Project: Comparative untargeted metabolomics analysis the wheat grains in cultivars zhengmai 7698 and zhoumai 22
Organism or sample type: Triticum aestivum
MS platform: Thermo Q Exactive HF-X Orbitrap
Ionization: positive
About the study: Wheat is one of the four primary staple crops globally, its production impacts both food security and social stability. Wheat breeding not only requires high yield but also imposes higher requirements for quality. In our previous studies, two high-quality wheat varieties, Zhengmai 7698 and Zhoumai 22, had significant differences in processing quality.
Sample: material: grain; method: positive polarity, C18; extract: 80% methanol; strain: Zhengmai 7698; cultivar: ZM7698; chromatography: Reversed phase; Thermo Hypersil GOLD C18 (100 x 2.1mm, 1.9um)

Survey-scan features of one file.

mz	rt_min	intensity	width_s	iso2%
466.893	9.86	2.1e7	5	-
1043.703	9.86	2.0e7	3	-
485.264	9.86	1.3e7	7	-
631.527	9.86	1.0e7	11	-
140.888	9.86	8.1e6	8	-
305.291	9.86	7.7e6	5	-
630.922	9.86	7.5e6	5	-
1306.936	9.86	6.6e6	8	-
198.222	9.87	1.8e7	6	-
399.325	9.87	1.1e7	5	-
584.029	9.87	1.1e7	9	-
288.287	9.87	9.5e6	12	-
283.369	9.87	8.6e6	11	-
421.291	9.87	8.1e6	5	-
140.885	9.87	7.1e6	8	-
107.086	9.87	1.7e7	8	-
591.012	9.87	8.0e6	9	-
179.180	9.87	7.5e6	7	-
794.500	9.87	6.7e6	3	-
101.101	9.87	4.6e6	3	-
723.159	9.88	2.5e7	6	-
205.195	9.88	2.1e7	10	-
125.096	9.88	2.1e7	9	-
111.081	9.88	2.0e7	10	-
241.272	9.88	1.2e7	5	-
137.132	9.88	9.6e6	7	-
209.190	9.88	2.4e7	7	-
574.535	9.88	2.4e7	8	-
181.159	9.88	2.2e7	11	-
123.117	9.88	1.5e7	9	-
109.065	9.88	1.4e7	8	-
165.164	9.88	1.3e7	7	-
105.070	9.88	1.0e7	7	-
795.614	9.88	9.6e6	10	-
305.166	9.88	7.9e6	6	-
563.300	9.88	6.9e6	5	-
307.271	9.89	2.5e7	13	-
167.143	9.89	2.2e7	11	-
195.175	9.89	2.1e7	10	-
223.206	9.89	2.0e7	8	-
153.127	9.89	2.0e7	11	-
1305.929	9.89	1.6e7	7	-
249.249	9.89	1.3e7	6	-
300.965	9.89	1.3e7	6	-
282.527	9.89	1.3e7	4	-
283.548	9.89	1.1e7	5	-
590.511	9.89	1.0e7	6	-
304.536	9.89	9.0e6	4	-
600.507	9.89	8.2e6	4	-
302.255	9.89	6.7e6	5	-
241.236	9.90	2.0e7	11	-
282.031	9.90	2.0e7	4	-
282.523	9.90	1.4e7	4	-
303.983	9.90	1.2e7	4	-
281.018	9.90	1.1e7	5	-
302.850	9.90	9.6e6	8	-
305.681	9.90	9.5e6	8	-
320.235	9.90	2.5e7	13	-
151.148	9.90	1.3e7	6	-
520.340	9.90	9.7e6	17	-
588.543	9.90	9.6e6	13	-
794.612	9.91	1.9e7	10	-
439.222	9.91	1.1e7	6	-
304.316	9.92	1.3e7	2	-
305.364	9.92	6.7e6	9	-
304.211	9.92	2.4e7	5	-
267.259	9.92	2.2e7	10	-
467.313	9.92	1.9e7	5	-
379.282	9.92	7.2e6	3	-
266.248	9.92	6.1e6	4	-
564.502	9.94	1.2e7	2	-
136.120	9.94	5.3e6	7	-
265.246	9.94	1.4e7	5	-
282.339	9.94	9.6e6	3	-
350.254	9.94	7.9e6	8	-
157.142	9.94	7.5e6	11	-
461.203	9.94	6.5e6	6	-
282.227	9.95	2.2e7	3	-
498.901	9.95	6.1e6	4	-
449.266	9.95	5.5e6	5	-
283.243	9.95	5.3e6	4	-
305.285	9.95	2.1e7	6	-
563.483	9.95	1.3e7	1	-
281.982	9.95	1.0e7	4	-
633.150	9.95	9.0e6	5	-
928.775	9.95	8.3e6	4	-
362.926	9.95	7.9e6	6	-
467.277	9.95	7.7e6	5	-
321.238	9.95	7.1e6	9	-
632.528	9.95	5.8e6	3	-
257.267	9.95	4.6e6	14	-
529.251	9.96	2.3e7	8	-
282.187	9.96	2.2e7	4	-
282.572	9.96	8.1e6	6	-
303.929	9.96	8.1e6	3	-
597.238	9.96	4.5e6	1	-
282.218	9.97	2.3e7	6	-
304.190	9.97	2.1e7	2	-
282.344	9.97	1.5e7	3	-
304.335	9.97	1.3e7	3	-
282.178	9.97	1.3e7	5	-
373.252	9.97	1.0e7	10	-
282.379	9.97	8.8e6	6	-
283.196	9.97	8.8e6	6	-
283.311	9.97	8.1e6	4	-
305.297	9.97	7.7e6	5	-
304.588	9.97	5.9e6	5	-
304.363	9.97	2.6e7	10	-
301.754	9.97	1.5e7	9	-
508.273	9.97	1.4e7	5	-
648.506	9.97	1.1e7	8	-
434.219	9.97	1.0e7	13	-
281.267	9.97	5.3e6	10	-
305.243	9.98	2.4e7	13	-
282.352	9.98	1.1e7	5	-
352.252	9.98	1.0e7	4	-
304.136	9.98	6.9e6	5	-
282.165	9.98	6.5e6	4	-
178.167	9.98	3.8e6	3	-
122.105	9.98	3.6e6	4	-
304.205	9.99	1.9e7	3	-
282.334	9.99	1.7e7	6	-
304.322	9.99	1.6e7	4	-
440.236	9.99	6.3e6	3	-
634.151	9.99	4.2e6	6	-
304.309	10.00	2.4e7	5	-
282.323	10.00	2.3e7	6	-
282.338	10.00	1.4e7	2	-
382.204	10.00	1.1e7	7	-
382.280	10.00	7.0e6	9	-
331.261	10.00	4.9e6	4	-
304.211	10.00	1.7e7	4	-
282.234	10.00	1.3e7	4	-
304.176	10.00	1.0e7	10	-
300.961	10.00	3.6e6	5	-
116.986	10.01	1.8e7	6	-
502.290	10.01	3.9e6	4	-
379.336	10.02	2.2e7	4	-
304.182	10.02	1.3e7	2	-
881.738	10.02	8.9e6	3	-
606.483	10.03	1.8e7	6	-
584.489	10.03	6.4e6	4	-
816.574	10.03	6.1e6	12	-
694.327	10.03	4.9e6	5	-
1107.778	10.03	4.6e6	7	-
668.454	10.03	4.4e6	5	-
1110.802	10.03	3.4e6	6	-
263.237	10.03	8.0e6	11	-
793.497	10.03	7.2e6	15	-
930.659	10.03	5.7e6	4	-
369.298	10.03	4.7e6	16	-
303.230	10.04	2.0e7	6	-
282.318	10.04	1.8e7	3	-
616.438	10.04	5.2e6	5	-
695.421	10.05	2.2e7	6	-
335.243	10.05	1.8e7	5	-
335.167	10.05	1.8e7	6	26
621.416	10.05	1.1e7	5	-
605.452	10.05	1.1e7	4	-
337.205	10.05	1.0e7	6	-
693.324	10.05	9.7e6	5	-
579.386	10.05	5.3e6	5	-
457.350	10.05	5.3e6	27	-
1106.773	10.05	5.1e6	7	-
389.302	10.05	3.7e6	5	-
689.404	10.05	3.7e6	5	-
411.362	10.05	3.5e6	5	-
703.475	10.05	3.3e6	4	-
433.344	10.05	3.3e6	7	-
929.655	10.06	1.0e7	4	-
413.324	10.06	6.1e6	11	-
227.116	10.06	5.8e6	42	-
243.110	10.06	5.3e6	20	-
763.408	10.06	4.3e6	6	-
391.318	10.06	4.1e6	3	-
997.644	10.06	4.0e6	5	-
923.637	10.06	3.7e6	3	-
413.341	10.06	3.5e6	8	-
301.141	10.07	2.0e7	42	-
387.182	10.07	1.4e7	7	-
339.290	10.07	8.7e6	6	-
738.504	10.07	8.6e6	12	-
383.367	10.07	8.2e6	10	-
629.511	10.07	5.1e6	12	-
267.157	10.07	5.0e6	52	-
367.270	10.07	4.9e6	6	-
687.480	10.07	4.8e6	9	-
487.297	10.07	4.7e6	7	-
443.334	10.07	4.6e6	43	-
838.557	10.07	3.9e6	10	-
384.371	10.07	3.7e6	9	-
831.395	10.07	3.5e6	6	-
453.371	10.07	3.5e6	5	-
679.475	10.08	1.2e7	12	-
435.323	10.08	1.0e7	5	-
357.300	10.08	7.2e6	5	-
437.193	10.08	5.4e6	19	-
325.193	10.08	4.9e6	3	-
441.298	10.08	4.2e6	15	-
441.253	10.08	4.1e6	5	-
